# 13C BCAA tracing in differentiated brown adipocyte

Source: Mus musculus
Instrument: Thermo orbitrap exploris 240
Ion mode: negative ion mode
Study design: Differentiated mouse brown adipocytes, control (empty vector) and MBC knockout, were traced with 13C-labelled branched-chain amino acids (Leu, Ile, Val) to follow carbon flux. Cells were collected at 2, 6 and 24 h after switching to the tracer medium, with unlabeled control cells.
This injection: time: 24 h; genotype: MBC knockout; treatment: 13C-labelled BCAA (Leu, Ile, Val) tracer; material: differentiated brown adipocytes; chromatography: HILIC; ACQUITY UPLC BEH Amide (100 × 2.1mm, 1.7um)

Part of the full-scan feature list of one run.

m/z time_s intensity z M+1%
201.071 13 1.3e5 - -
202.081 17 1.3e5 - -
181.026 32 7.3e4 - -
178.880 32 7.5e5 - -
293.180 32 5.1e5 - -
180.879 32 3.6e5 - -
148.907 32 2.5e5 - -
114.936 32 2.4e5 - -
155.874 32 1.6e5 - -
213.056 32 1.3e5 - -
172.910 32 7.6e4 - -
218.103 32 7.3e4 - -
305.082 32 1.1e5 - -
440.151 32 1.0e5 - -
227.997 32 9.1e5 - -
309.174 32 8.3e5 1 14
209.085 32 6.3e5 - -
411.242 32 5.5e5 - -
279.164 32 5.0e5 - -
195.070 32 4.7e5 - -
187.007 32 4.1e5 - -
365.267 32 3.5e5 1 21
381.231 32 3.4e5 1 17
465.304 32 3.3e5 - -
367.216 32 3.0e5 - -
172.991 32 2.7e5 - -
124.007 32 2.3e5 - -
314.939 32 2.1e5 - -
337.206 32 1.5e5 - -
323.190 32 1.3e5 - -
187.042 32 1.2e5 - -
395.247 32 1.0e5 - -
171.027 32 9.7e4 - -
111.020 32 9.2e4 - -
230.997 32 7.3e4 - -
410.161 33 1.0e6 1 19
455.268 33 9.1e5 1 18
469.284 33 8.0e5 1 26
421.203 33 7.6e5 1 29
379.252 33 7.2e5 1 18
425.258 33 6.2e5 1 19
126.905 33 5.3e5 - -
423.161 33 4.7e5 1 30
213.964 33 4.7e5 - -
181.054 33 4.5e5 - -
424.177 33 3.8e5 - -
135.945 33 3.5e5 - -
465.289 33 3.4e5 1 26
483.300 33 3.0e5 - -
316.936 33 2.7e5 - -
239.077 33 2.6e5 - -
208.941 33 2.6e5 - -
226.018 33 2.5e5 - -
367.231 33 2.5e5 - -
426.136 33 2.4e5 - -
383.142 33 2.3e5 - -
160.957 33 2.3e5 - -
88.004 33 2.2e5 - -
279.127 33 2.1e5 - -
117.929 33 1.9e5 - -
213.015 33 1.9e5 - -
241.217 33 1.6e5 - -
439.273 33 1.6e5 - -
437.177 33 1.4e5 - -
367.358 33 1.3e5 - -
505.164 33 1.2e5 - -
286.135 33 1.1e5 - -
201.023 33 1.0e5 - -
257.060 33 1.0e5 - -
162.954 33 1.0e5 - -
207.070 33 9.9e4 - -
84.801 33 9.9e4 - -
122.976 33 9.3e4 - -
195.018 33 9.3e4 - -
174.002 33 7.2e4 - -
198.980 33 6.9e4 - -
396.146 33 8.7e5 1 14
167.038 33 8.0e5 - -
212.002 33 7.6e5 - -
281.060 33 7.2e5 - -
673.358 33 6.4e5 1 55
305.176 33 4.7e5 - -
665.392 33 3.8e5 - -
489.190 33 3.4e5 - -
81.297 33 3.3e5 - -
417.210 33 3.2e5 - -
158.939 33 3.1e5 - -
687.373 33 2.4e5 1 55
258.122 33 2.3e5 - -
79.957 33 2.2e5 - -
156.001 33 1.9e5 - -
236.109 33 1.7e5 - -
437.258 33 1.3e5 - -
269.249 33 1.1e5 - -
118.927 33 8.5e4 - -
198.004 33 7.7e4 - -
121.031 33 6.8e4 - -
183.012 34 9.5e5 - -
623.345 34 9.4e5 1 38
659.342 34 8.2e5 1 28
